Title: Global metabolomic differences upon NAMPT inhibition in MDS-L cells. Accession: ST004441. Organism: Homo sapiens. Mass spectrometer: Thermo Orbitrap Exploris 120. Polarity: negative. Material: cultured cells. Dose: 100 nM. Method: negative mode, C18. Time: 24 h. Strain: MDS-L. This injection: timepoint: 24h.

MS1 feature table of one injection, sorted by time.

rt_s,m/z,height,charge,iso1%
45,866.784,2.1e5,-,-
45,544.959,1.9e5,-,-
45,682.924,1.8e5,-,-
45,462.938,1.8e5,-,-
45,542.936,1.6e5,-,-
45,132.946,1.4e5,-,-
45,386.943,3.7e5,-,-
45,726.905,3.7e5,-,-
45,758.898,3.3e5,-,-
45,586.860,3.2e5,-,-
45,830.873,3.1e5,-,-
45,560.819,2.9e5,-,-
45,750.867,2.6e5,-,-
45,596.887,2.6e5,-,-
45,260.892,2.5e5,-,-
45,460.933,2.1e5,-,-
45,626.863,1.9e5,-,-
45,667.867,1.8e5,-,-
45,748.950,3.8e5,-,-
45,806.910,2.6e5,-,-
45,750.950,2.3e5,-,-
45,512.889,2.3e5,-,-
45,730.929,1.8e5,-,-
45,118.952,1.8e5,-,-
45,638.886,1.7e5,-,-
45,595.979,1.5e5,-,-
45,696.886,1.3e5,-,-
46,322.968,3.6e5,-,-
46,404.971,3.3e5,-,-
46,528.902,2.8e5,-,-
46,380.927,2.7e5,-,-
46,585.862,2.2e5,-,-
46,706.968,2.0e5,-,-
46,646.899,1.4e5,-,-
46,692.908,3.4e5,-,-
46,238.968,3.2e5,-,-
46,306.956,2.9e5,-,-
46,936.920,2.5e5,-,-
46,566.981,2.4e5,-,-
46,774.911,2.4e5,-,-
46,470.962,2.1e5,-,-
46,602.899,2.0e5,-,-
46,225.024,1.8e5,-,-
46,633.954,1.6e5,-,-
46,713.882,1.5e5,-,-
46,362.898,1.5e5,-,-
46,388.958,4.2e5,-,-
46,782.943,3.9e5,-,-
46,854.917,3.7e5,-,-
46,620.931,2.9e5,-,-
46,760.895,2.2e5,-,-
46,486.974,2.0e5,-,-
46,648.926,1.9e5,-,-
46,130.944,1.9e5,-,-
47,618.936,4.2e5,-,-
47,462.956,2.9e5,-,-
47,692.973,2.6e5,-,-
47,552.946,2.5e5,-,-
47,610.950,2.1e5,-,-
47,210.008,2.1e5,-,-
47,566.923,1.9e5,-,-
47,591.950,1.8e5,-,-
47,812.931,1.8e5,-,-
47,702.936,1.6e5,-,-
47,864.945,3.3e5,-,-
47,624.965,3.2e5,-,-
47,758.981,2.5e5,-,-
47,840.901,2.3e5,-,-
47,590.942,2.1e5,-,-
47,743.934,2.1e5,-,-
47,695.925,2.0e5,-,-
47,544.941,1.9e5,-,-
47,626.944,1.9e5,-,-
47,754.948,1.7e5,-,-
47,878.960,4.0e5,-,-
47,748.990,2.3e5,-,-
47,672.945,2.2e5,-,-
47,946.948,2.2e5,-,-
47,842.976,1.9e5,-,-
47,854.955,1.8e5,-,-
47,749.951,1.5e5,-,-
47,784.934,1.5e5,-,-
47,644.974,3.7e5,-,-
47,685.976,3.1e5,-,-
47,603.973,2.9e5,-,-
47,960.963,2.6e5,-,-
47,726.978,2.5e5,-,-
47,767.979,2.1e5,-,-
47,813.955,2.0e5,-,-
47,673.028,2.0e5,-,-
47,529.970,1.7e5,-,-
47,625.944,1.7e5,-,-
47,902.922,1.6e5,-,-
47,918.953,1.3e5,-,-
48,630.960,2.7e5,-,-
48,456.972,2.6e5,-,-
48,755.998,2.3e5,-,-
48,623.968,2.2e5,-,-
48,656.955,2.1e5,-,-
48,649.948,2.1e5,-,-
